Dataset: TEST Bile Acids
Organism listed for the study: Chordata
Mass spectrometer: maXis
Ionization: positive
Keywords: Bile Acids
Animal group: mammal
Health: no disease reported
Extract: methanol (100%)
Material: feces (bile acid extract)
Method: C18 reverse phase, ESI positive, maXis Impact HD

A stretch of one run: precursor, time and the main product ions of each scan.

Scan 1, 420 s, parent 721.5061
- DOMINANT (above 25% of base peak): 721.5064
- MINOR (below 5%): 184.0699 202.2227 462.9595

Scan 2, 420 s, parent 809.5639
- DOMINANT (above 25% of base peak): 184.0724
- INTERMEDIATE (5-25%): 185.0751 809.5582
- MINOR (below 5%): 121.0776 125.0001 146.9824 258.0674 266.1096 623.4980 625.5372

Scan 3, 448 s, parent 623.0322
- DOMINANT (above 25% of base peak): 477.9896 540.0056 558.0176 623.0312
- INTERMEDIATE (5-25%): 393.9697 413.9765 415.9727 455.9850 475.9933 541.0092

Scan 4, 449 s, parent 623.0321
- DOMINANT (above 25% of base peak): 477.9897 540.0062 558.0173 623.0321
- INTERMEDIATE (5-25%): 331.9529 393.9714 413.9760 415.9728 455.9872 475.9943

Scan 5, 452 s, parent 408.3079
- DOMINANT (above 25% of base peak): 184.0727 250.1772 264.2668
- INTERMEDIATE (5-25%): 150.0907 178.1251 185.0723 192.1371 206.1503 265.2725 266.1688

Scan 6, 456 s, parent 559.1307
- DOMINANT (above 25% of base peak): 559.1312
- INTERMEDIATE (5-25%): 223.0639 224.0732 227.0368 299.0571 300.0685 301.0645 355.0776 357.0697 358.0679

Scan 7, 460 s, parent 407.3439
- DOMINANT (above 25% of base peak): 184.0733 264.2684
- INTERMEDIATE (5-25%): 124.9963 185.0727 265.2677 360.3239
- MINOR (below 5%): 137.0526 223.0653

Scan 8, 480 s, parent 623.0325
- DOMINANT (above 25% of base peak): 477.9902 540.0060 558.0153 623.0328
- INTERMEDIATE (5-25%): 393.9713 413.9747 415.9725 455.9880 475.9929 541.0074

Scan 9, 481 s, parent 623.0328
- DOMINANT (above 25% of base peak): 477.9892 540.0065 558.0171 623.0323
- INTERMEDIATE (5-25%): 331.9547 393.9714 413.9770 415.9705 455.9885 475.9944

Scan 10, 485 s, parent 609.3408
- DOMINANT (above 25% of base peak): 609.3381
- INTERMEDIATE (5-25%): 355.0774 492.2789
- MINOR (below 5%): 167.0630 223.0596 225.0456 303.0237 311.2942 356.0735 359.0219

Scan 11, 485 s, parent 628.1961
- DOMINANT (above 25% of base peak): 223.0633 225.0445 285.0093 299.0614 355.0728 356.0733 359.0285
- INTERMEDIATE (5-25%): 300.0635 303.0202 373.0799

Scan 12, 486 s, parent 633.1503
- DOMINANT (above 25% of base peak): 357.0712 633.1503
- INTERMEDIATE (5-25%): 223.0638 225.0601 285.0105 299.0631 300.0623 301.0563 303.0222 361.0369

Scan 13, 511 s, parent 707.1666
- DOMINANT (above 25% of base peak): 707.1688
- INTERMEDIATE (5-25%): 223.0635 225.0570 285.0091 299.0644 301.0613 355.0691 356.0685 357.0721 361.0277

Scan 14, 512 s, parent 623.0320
- DOMINANT (above 25% of base peak): 477.9900 540.0067 558.0169 623.0323
- INTERMEDIATE (5-25%): 393.9717 413.9773 415.9725 455.9872 475.9933 541.0102

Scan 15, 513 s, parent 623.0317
- DOMINANT (above 25% of base peak): 477.9893 540.0062 558.0161 623.0325
- INTERMEDIATE (5-25%): 393.9695 413.9772 415.9716 455.9868 475.9937 541.0076

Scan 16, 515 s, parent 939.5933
- DOMINANT (above 25% of base peak): 939.5941
- INTERMEDIATE (5-25%): 415.1752
- MINOR (below 5%): 219.1703 416.1796 471.2377 472.2357 509.3567 527.2994 528.3021 937.5822

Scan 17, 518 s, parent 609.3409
- DOMINANT (above 25% of base peak): 609.3375
- MINOR (below 5%): 104.1081 111.1146 115.0742 124.0867 125.0904 145.0792 196.1191 543.3663 606.4095

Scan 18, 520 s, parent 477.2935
- DOMINANT (above 25% of base peak): 253.0437 309.1074
- INTERMEDIATE (5-25%): 147.1171 251.0496 254.0452 271.0544 310.1058 327.1170 365.1693

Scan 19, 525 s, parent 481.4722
- DOMINANT (above 25% of base peak): 226.2175 282.2794 283.2812
- INTERMEDIATE (5-25%): 95.0885 198.1839 227.2178 243.2389 281.2996 299.3119 310.3090

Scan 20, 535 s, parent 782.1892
- DOMINANT (above 25% of base peak): 184.0734
- INTERMEDIATE (5-25%): 146.9813 577.5206 723.4907 782.1899
- MINOR (below 5%): 185.0810 357.0614 361.0288 578.5303 599.4988

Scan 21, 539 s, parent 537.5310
- DOMINANT (above 25% of base peak): 282.2772
- INTERMEDIATE (5-25%): 264.2709 281.2946 283.2852 299.3043
- MINOR (below 5%): 109.1031 219.1740 252.9879 262.2521 400.9911

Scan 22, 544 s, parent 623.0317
- DOMINANT (above 25% of base peak): 477.9894 540.0060 558.0167 623.0324
- INTERMEDIATE (5-25%): 393.9699 413.9778 415.9735 455.9879 475.9938 541.0106

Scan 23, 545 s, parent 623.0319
- DOMINANT (above 25% of base peak): 477.9888 540.0057 558.0177 623.0315
- INTERMEDIATE (5-25%): 331.9524 393.9705 413.9776 415.9726 455.9856 475.9944

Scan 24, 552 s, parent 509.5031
- DOMINANT (above 25% of base peak): 254.2478 282.2798
- INTERMEDIATE (5-25%): 226.2144 253.2620 255.2509 271.2722 281.2963 283.2825 299.3058 310.3114

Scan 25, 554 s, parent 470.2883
- DOMINANT (above 25% of base peak): 470.2892
- INTERMEDIATE (5-25%): 230.2012 231.2601 259.1427 394.2679 396.2610

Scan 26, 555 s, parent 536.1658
- DOMINANT (above 25% of base peak): 167.0555 282.2774 299.0642 300.0595
- INTERMEDIATE (5-25%): 264.2688 281.0485 281.2898 299.3044 301.0604 344.9802

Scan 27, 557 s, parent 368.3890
- DOMINANT (above 25% of base peak): 368.3864
- MINOR (below 5%): 116.1047 125.0945 130.1591 186.1820 230.0619 284.2962 285.0134

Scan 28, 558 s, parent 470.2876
- DOMINANT (above 25% of base peak): 470.2911
- INTERMEDIATE (5-25%): 320.2354 321.2468 361.2801 393.2307 426.2957

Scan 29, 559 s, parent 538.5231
- DOMINANT (above 25% of base peak): 264.2686 282.2797
- INTERMEDIATE (5-25%): 252.2668 265.2713 283.2809
- MINOR (below 5%): 256.2599 281.3004 299.3035

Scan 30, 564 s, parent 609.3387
- DOMINANT (above 25% of base peak): 609.3405
- INTERMEDIATE (5-25%): 309.3272 310.3193 323.2995 324.2890
- MINOR (below 5%): 225.1119 310.2755 327.3387 519.2136 607.3251

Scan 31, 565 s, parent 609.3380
- DOMINANT (above 25% of base peak): 609.3401
- INTERMEDIATE (5-25%): 308.2945 310.3077 311.1458 323.3000 324.2899 327.3436 607.4034
- MINOR (below 5%): 329.1536 457.3919

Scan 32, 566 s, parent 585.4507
- DOMINANT (above 25% of base peak): 558.0163 583.4890 585.4460
- INTERMEDIATE (5-25%): 264.2620 308.2926 310.3108 559.0157
- MINOR (below 5%): 384.1793 475.9921 583.3544

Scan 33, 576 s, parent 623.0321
- DOMINANT (above 25% of base peak): 477.9891 540.0062 558.0164 623.0330
- INTERMEDIATE (5-25%): 331.9536 393.9710 413.9752 415.9722 455.9868 475.9926

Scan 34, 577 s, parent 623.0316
- DOMINANT (above 25% of base peak): 477.9891 540.0057 558.0159 623.0317
- INTERMEDIATE (5-25%): 331.9538 393.9698 413.9757 415.9718 455.9885 475.9925

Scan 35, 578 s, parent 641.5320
- DOMINANT (above 25% of base peak): 641.5306
- INTERMEDIATE (5-25%): 309.3037 639.5198
- MINOR (below 5%): 193.1059 283.2991 558.0251

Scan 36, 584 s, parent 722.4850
- DOMINANT (above 25% of base peak): 495.2663 496.2680 551.3264 552.3326 607.3867 608.3928 663.4512 685.4352
- INTERMEDIATE (5-25%): 439.2014 664.4531

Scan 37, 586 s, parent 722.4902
- DOMINANT (above 25% of base peak): 495.2647 496.2685 551.3278 552.3325 607.3907 608.3940 663.4528 685.4348
- INTERMEDIATE (5-25%): 439.2040 664.4559

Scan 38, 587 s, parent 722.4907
- DOMINANT (above 25% of base peak): 495.2658 496.2686 551.3278 552.3319 607.3901 608.3940 663.4534 685.4360
- INTERMEDIATE (5-25%): 439.2020 664.4573

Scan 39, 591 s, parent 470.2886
- DOMINANT (above 25% of base peak): 470.2883
- INTERMEDIATE (5-25%): 176.9975 286.0999 395.2816 426.2664
- MINOR (below 5%): 235.1413 395.2572 467.2791

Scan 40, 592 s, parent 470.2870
- DOMINANT (above 25% of base peak): 470.2910
- INTERMEDIATE (5-25%): 133.9726 215.0057 432.3091
- MINOR (below 5%): 135.9702 395.2566 413.2585

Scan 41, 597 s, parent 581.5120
- DOMINANT (above 25% of base peak): 581.5125
- INTERMEDIATE (5-25%): 211.0945 282.2827 579.5085
- MINOR (below 5%): 333.2418 399.3047

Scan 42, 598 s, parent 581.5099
- DOMINANT (above 25% of base peak): 581.5107
- INTERMEDIATE (5-25%): 117.9582 143.9931 579.4112 579.4927
- MINOR (below 5%): 109.1015 133.9746 252.1188 280.2570 282.2853

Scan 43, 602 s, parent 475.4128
- DOMINANT (above 25% of base peak): 107.0497 149.0583 163.1100
- INTERMEDIATE (5-25%): 108.0530 473.3451
- MINOR (below 5%): 150.0662 164.1163 175.1050 267.0679 307.0983

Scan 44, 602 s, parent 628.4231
- DOMINANT (above 25% of base peak): 311.0774 529.3212 571.3623 572.3750 573.3724 574.3676
- INTERMEDIATE (5-25%): 277.0775 530.3238 531.3227 588.4015

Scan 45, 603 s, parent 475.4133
- DOMINANT (above 25% of base peak): 107.0489 149.0597 163.1105
- INTERMEDIATE (5-25%): 108.0526 150.0612 205.1235 473.3364
- MINOR (below 5%): 109.0574 147.0781 211.0141

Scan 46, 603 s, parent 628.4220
- DOMINANT (above 25% of base peak): 529.3220 572.3735 573.3791 574.3716 588.4052
- INTERMEDIATE (5-25%): 249.0789 311.0775 530.3264 585.3815 587.3945

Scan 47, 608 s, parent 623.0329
- DOMINANT (above 25% of base peak): 475.9940 477.9885 540.0063 558.0159 623.0325
- INTERMEDIATE (5-25%): 393.9706 413.9748 415.9750 455.9871 541.0070

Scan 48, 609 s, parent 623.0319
- DOMINANT (above 25% of base peak): 477.9900 540.0065 558.0168 623.0320
- INTERMEDIATE (5-25%): 331.9537 393.9708 413.9747 415.9723 455.9883 475.9930

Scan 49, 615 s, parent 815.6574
- DOMINANT (above 25% of base peak): 815.6537
- INTERMEDIATE (5-25%): 133.9700 184.0736 264.2654 282.2730 586.8987 652.9359 659.3664

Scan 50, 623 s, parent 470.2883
- DOMINANT (above 25% of base peak): 470.2887
- INTERMEDIATE (5-25%): 133.9758 396.2584

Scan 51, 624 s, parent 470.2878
- DOMINANT (above 25% of base peak): 470.2906
- INTERMEDIATE (5-25%): 395.2612
- MINOR (below 5%): 115.9631 121.0909 135.9668 137.9866 213.0732 228.0167 283.2684 310.0946

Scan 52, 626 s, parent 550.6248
- DOMINANT (above 25% of base peak): 550.6274
- INTERMEDIATE (5-25%): 115.9630 133.9751 231.0017 237.1430 282.2780 298.3428 492.2657 494.2765 530.2066

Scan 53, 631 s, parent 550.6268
- DOMINANT (above 25% of base peak): 550.6293
- INTERMEDIATE (5-25%): 132.9911 135.9679 153.9820 271.1525 298.3535 313.9912 401.9691 492.2691 494.2822

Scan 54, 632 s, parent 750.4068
- DOMINANT (above 25% of base peak): 709.3808 710.3831 711.3792
- INTERMEDIATE (5-25%): 712.3791
- MINOR (below 5%): 693.3569 713.3885 750.4030

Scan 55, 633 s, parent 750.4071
- DOMINANT (above 25% of base peak): 709.3794 710.3837 711.3809
- INTERMEDIATE (5-25%): 712.3824
- MINOR (below 5%): 693.3495 713.3886 750.4130

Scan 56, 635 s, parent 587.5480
- DOMINANT (above 25% of base peak): 587.5481
- MINOR (below 5%): 587.4619 587.6321

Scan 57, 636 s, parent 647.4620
- DOMINANT (above 25% of base peak): 264.2670 587.5457 588.5459
- INTERMEDIATE (5-25%): 160.0364 308.9881 347.1950 441.2897 579.3575 645.4896 647.4598

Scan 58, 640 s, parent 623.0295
- DOMINANT (above 25% of base peak): 393.9677 477.9883 540.0064 558.0155 623.0308
- INTERMEDIATE (5-25%): 413.9721 415.9717 455.9887 475.9944 541.0109

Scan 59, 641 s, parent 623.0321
- DOMINANT (above 25% of base peak): 477.9886 540.0047 558.0159 623.0312
- INTERMEDIATE (5-25%): 331.9510 393.9700 413.9808 455.9830 475.9926 541.0099

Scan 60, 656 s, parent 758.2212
- DOMINANT (above 25% of base peak): 167.0562 225.0423 239.0945 299.0610 359.0252 415.0333
- INTERMEDIATE (5-25%): 300.0630 355.0678 360.0316 429.0832
